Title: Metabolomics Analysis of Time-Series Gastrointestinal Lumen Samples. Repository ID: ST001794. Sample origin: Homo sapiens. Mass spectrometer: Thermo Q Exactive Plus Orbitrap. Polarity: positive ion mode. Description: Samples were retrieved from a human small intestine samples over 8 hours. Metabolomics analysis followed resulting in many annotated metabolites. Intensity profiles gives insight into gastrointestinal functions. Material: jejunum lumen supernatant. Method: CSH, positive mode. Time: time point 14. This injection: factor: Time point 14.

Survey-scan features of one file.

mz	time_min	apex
209.1547	0.71	1.8e5
415.3183	0.71	1.4e5
437.3753	0.71	1.2e5
214.0713	0.72	2.2e5
290.2700	0.72	1.4e5
216.1963	0.73	6.5e5
414.3705	0.73	6.5e5
385.3188	0.73	4.7e5
323.2705	0.73	3.2e5
399.3346	0.73	2.0e5
269.1660	0.74	6.9e5
226.9521	0.74	1.7e5
135.1020	0.74	5.5e5
253.1809	0.74	1.6e5
360.1819	0.75	5.2e5
282.2439	0.75	4.9e5
214.0310	0.75	4.3e5
227.2014	0.75	4.2e5
214.1451	0.75	3.5e5
149.0603	0.75	3.4e5
201.1643	0.75	2.1e5
295.2279	0.76	8.7e5
316.2858	0.76	8.4e5
376.3071	0.76	8.2e5
298.2752	0.76	7.6e5
337.2365	0.76	7.3e5
297.2435	0.76	6.4e5
219.1751	0.76	4.8e5
288.2544	0.76	4.8e5
430.3179	0.76	4.7e5
416.3384	0.76	4.5e5
277.2173	0.76	3.6e5
256.3007	0.76	3.4e5
393.2625	0.76	3.2e5
414.3234	0.76	3.0e5
279.2331	0.76	2.8e5
404.3385	0.76	2.8e5
254.2125	0.76	2.8e5
272.2595	0.76	2.5e5
375.2079	0.76	2.3e5
357.1484	0.76	2.2e5
367.2490	0.76	2.1e5
407.2418	0.76	1.9e5
246.1500	0.76	1.8e5
402.2866	0.76	1.6e5
311.2228	0.76	1.6e5
388.3070	0.76	1.3e5
241.2282	0.76	1.3e5
349.2388	0.76	1.2e5
280.2645	0.77	3.3e5
293.2110	0.77	2.7e5
302.1413	0.77	2.6e5
296.2597	0.77	1.8e5
343.3332	0.77	1.4e5
302.3066	0.77	1.3e5
214.0372	0.78	2.1e5
288.9231	0.80	5.0e5
350.8939	0.80	1.2e5
356.9107	0.81	1.8e5
214.1130	0.81	1.2e5
278.8943	0.81	1.8e5
198.1780	0.83	1.8e5
135.1020	0.83	6.1e5
360.3123	0.85	2.8e5
220.9352	0.86	2.9e5
125.9867	0.86	2.5e5
332.2807	0.86	1.9e5
694.4036	0.87	8.6e5
699.3591	0.87	3.0e5
542.3264	0.87	2.6e5
353.2700	0.87	2.7e5
167.0134	0.88	1.3e5
373.2589	0.89	1.4e5
325.2021	0.89	1.4e5
237.1862	0.89	1.3e5
298.2752	0.90	5.0e5
322.2389	0.90	1.2e5
135.1021	0.90	6.1e5
327.0794	0.90	1.5e5
200.1441	0.90	1.4e5
393.2626	0.92	1.6e5
396.3123	0.93	3.1e5
448.3286	0.94	2.8e5
214.1501	0.96	4.1e5
356.2806	0.96	1.7e5
351.2542	0.97	2.5e5
293.2122	0.98	2.1e5
219.1961	0.99	1.4e5
135.1021	1.00	6.2e5
414.3227	1.00	3.2e5
214.0305	1.00	3.6e5
226.9521	1.00	2.1e5
322.2388	1.00	2.0e5
294.2076	1.01	3.0e5
369.2647	1.01	2.0e5
196.1619	1.01	1.3e5
391.2471	1.02	2.0e5
200.2017	1.02	1.5e5
516.3084	1.03	3.4e5
196.1809	1.03	1.7e5
